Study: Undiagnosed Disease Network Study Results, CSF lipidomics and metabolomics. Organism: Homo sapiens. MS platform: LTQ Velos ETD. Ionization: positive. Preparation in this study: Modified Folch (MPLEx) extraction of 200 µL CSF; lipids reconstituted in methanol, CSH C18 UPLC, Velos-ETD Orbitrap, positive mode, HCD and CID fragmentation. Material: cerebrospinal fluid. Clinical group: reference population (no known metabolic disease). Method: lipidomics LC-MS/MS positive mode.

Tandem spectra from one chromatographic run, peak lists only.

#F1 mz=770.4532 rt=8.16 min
669.3789 / 999; 670.3839 / 56; 707.6249 / 44; 710.5834 / 47

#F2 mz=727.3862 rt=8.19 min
90.0087 / 42; 272.3024 / 64; 304.6923 / 46; 369.1837 / 283; 383.1967 / 74; 530.6880 / 56; 557.2114 / 152; 585.7915 / 54; 597.0495 / 50; 604.1821 / 61; 613.2703 / 786; 618.4471 / 50; 669.3342 / 999

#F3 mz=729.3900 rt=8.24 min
669.4086 / 135; 670.3853 / 999; 671.3663 / 537

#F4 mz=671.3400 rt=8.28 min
181.0266 / 199; 182.0304 / 57; 245.0934 / 45; 246.0984 / 42; 283.1101 / 86; 284.1133 / 77; 313.1207 / 171; 314.1249 / 173; 315.1259 / 93; 369.1837 / 398; 370.1872 / 630; 371.1896 / 414; 557.2039 / 69; 558.2118 / 316; 559.2144 / 445; 614.2743 / 421; 615.2766 / 999; 671.3380 / 538

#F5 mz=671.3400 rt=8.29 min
370.1418 / 47; 559.1809 / 50; 613.4064 / 78; 614.2903 / 474; 615.2253 / 999

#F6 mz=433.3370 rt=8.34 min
133.0383 / 54; 166.0505 / 57; 205.0776 / 134; 206.0878 / 116; 223.1181 / 999; 372.2614 / 51; 373.2713 / 140; 400.3071 / 191; 401.2906 / 611; 414.3271 / 103; 415.3831 / 265

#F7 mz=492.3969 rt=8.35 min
362.2300 / 115; 404.2805 / 140; 407.0969 / 146; 431.2147 / 118; 432.2151 / 371; 433.0812 / 313; 434.2303 / 339; 435.0943 / 171; 447.3795 / 657; 448.7091 / 149; 456.3773 / 212; 457.2974 / 388; 462.7786 / 121; 473.4487 / 407; 474.4707 / 999; 475.3402 / 938; 482.9543 / 284; 484.0548 / 245

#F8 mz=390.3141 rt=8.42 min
336.3397 / 999; 354.3329 / 493; 372.2888 / 368

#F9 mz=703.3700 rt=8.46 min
189.0319 / 206; 190.0355 / 64; 241.0636 / 253; 242.0670 / 128; 245.0949 / 461; 246.0981 / 232; 401.2108 / 697; 402.2137 / 999; 403.2161 / 255

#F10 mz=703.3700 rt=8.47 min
401.3936 / 875; 402.2218 / 999; 403.1474 / 208; 646.3744 / 82

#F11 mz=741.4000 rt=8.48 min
369.1839 / 143; 571.2225 / 44; 627.2856 / 372; 628.2897 / 50; 683.3492 / 999; 684.3519 / 193

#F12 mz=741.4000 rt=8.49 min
683.3848 / 999

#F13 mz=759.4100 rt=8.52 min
241.0628 / 61; 245.0941 / 117; 283.2636 / 117; 284.2672 / 54; 371.1974 / 53; 401.2098 / 999; 701.3593 / 353

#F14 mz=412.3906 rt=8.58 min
227.1418 / 42; 376.3330 / 999; 394.1908 / 46; 395.2156 / 59

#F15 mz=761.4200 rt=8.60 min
701.4401 / 140; 702.4362 / 873; 703.4225 / 999; 742.9158 / 46; 743.6025 / 147; 744.4821 / 85

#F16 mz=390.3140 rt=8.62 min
330.1013 / 43; 336.3720 / 999; 337.2716 / 44; 354.3679 / 418; 372.2974 / 400; 373.2813 / 229; 390.3165 / 253

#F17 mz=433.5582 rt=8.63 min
114.0665 / 46; 133.0835 / 999

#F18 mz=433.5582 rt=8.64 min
114.1038 / 41; 133.1129 / 999; 415.4563 / 89

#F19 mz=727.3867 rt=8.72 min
357.4054 / 43; 381.3336 / 45; 427.2875 / 44; 482.5087 / 50; 577.0349 / 71; 607.5363 / 78; 615.5386 / 73; 627.3143 / 43; 639.5336 / 55; 642.1426 / 50; 644.1260 / 63; 661.5795 / 47; 669.3963 / 999; 671.3760 / 228; 683.7258 / 105; 695.5685 / 45; 710.7796 / 104; 712.3940 / 50

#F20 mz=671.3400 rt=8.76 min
181.0267 / 258; 182.0300 / 58; 245.0947 / 82; 283.1104 / 101; 284.1135 / 85; 313.1211 / 253; 314.1245 / 243; 315.1263 / 72; 369.1841 / 697; 370.1871 / 945; 371.1898 / 320; 557.2085 / 148; 558.2120 / 593; 559.2142 / 361; 613.2705 / 113; 614.2747 / 999; 615.2770 / 768; 671.3400 / 450

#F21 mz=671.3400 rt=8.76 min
369.2347 / 47; 370.2394 / 52; 558.3123 / 50; 613.6777 / 209; 614.4296 / 999; 615.2839 / 503

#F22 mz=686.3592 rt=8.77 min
431.0847 / 62; 459.2328 / 128; 468.5184 / 52; 477.3855 / 86; 571.6666 / 60; 573.9059 / 80; 601.6925 / 60; 618.9066 / 61; 626.6494 / 64; 627.3331 / 57; 628.2482 / 54; 642.2517 / 72; 647.0370 / 56; 648.0461 / 101; 650.8866 / 76; 668.4506 / 214; 669.4318 / 999; 674.9101 / 102

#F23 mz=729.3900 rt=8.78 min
267.2617 / 61; 613.3921 / 160; 614.3216 / 114; 669.3575 / 651; 670.3587 / 818; 671.4364 / 999; 710.8414 / 44; 711.6844 / 134

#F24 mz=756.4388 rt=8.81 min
613.3516 / 153; 649.1581 / 85; 653.6749 / 185; 655.3178 / 86; 669.4063 / 999; 671.4077 / 141; 693.5015 / 104; 696.6417 / 189; 697.5063 / 250; 698.4467 / 244; 700.3729 / 99; 712.9481 / 94; 713.6843 / 100; 726.7228 / 89; 730.9423 / 139; 738.3495 / 245; 739.4489 / 175; 747.3663 / 148

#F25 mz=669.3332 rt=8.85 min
181.0266 / 197; 245.0946 / 79; 283.1102 / 126; 313.1210 / 333; 369.1840 / 999; 501.1453 / 42; 557.2078 / 576; 613.2710 / 928; 669.3344 / 408

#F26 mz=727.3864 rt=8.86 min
337.6677 / 94; 407.2902 / 91; 427.3227 / 89; 439.2769 / 142; 467.0422 / 67; 497.7006 / 86; 573.6422 / 70; 585.6876 / 69; 596.5204 / 65; 611.1515 / 66; 618.6588 / 97; 627.4990 / 75; 667.5298 / 74; 669.3865 / 999; 684.5642 / 66; 691.4205 / 65; 709.2652 / 82; 710.4969 / 251

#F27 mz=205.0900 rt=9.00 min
109.1097 / 73; 133.1255 / 41; 145.1291 / 326; 149.0526 / 999; 163.2105 / 269; 164.1742 / 74; 187.1737 / 455

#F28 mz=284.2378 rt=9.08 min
177.2182 / 46; 178.2061 / 54; 200.1534 / 92; 210.1725 / 78; 224.2567 / 999; 225.2540 / 80; 226.1831 / 83; 227.9825 / 98; 238.2152 / 83; 241.2168 / 61; 242.1479 / 51; 248.1699 / 97; 249.2727 / 70; 252.1937 / 335; 266.2557 / 635; 267.2390 / 369

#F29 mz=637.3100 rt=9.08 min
165.0318 / 51; 297.1261 / 54; 353.1889 / 713; 393.0878 / 100; 525.1746 / 295; 525.2380 / 98; 581.2318 / 999; 581.2986 / 613

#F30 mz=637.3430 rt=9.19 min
165.0318 / 136; 241.0637 / 74; 297.1263 / 117; 353.1893 / 999; 393.0884 / 55; 525.1603 / 78; 525.2266 / 230; 581.2148 / 136; 581.2881 / 891; 637.3457 / 944
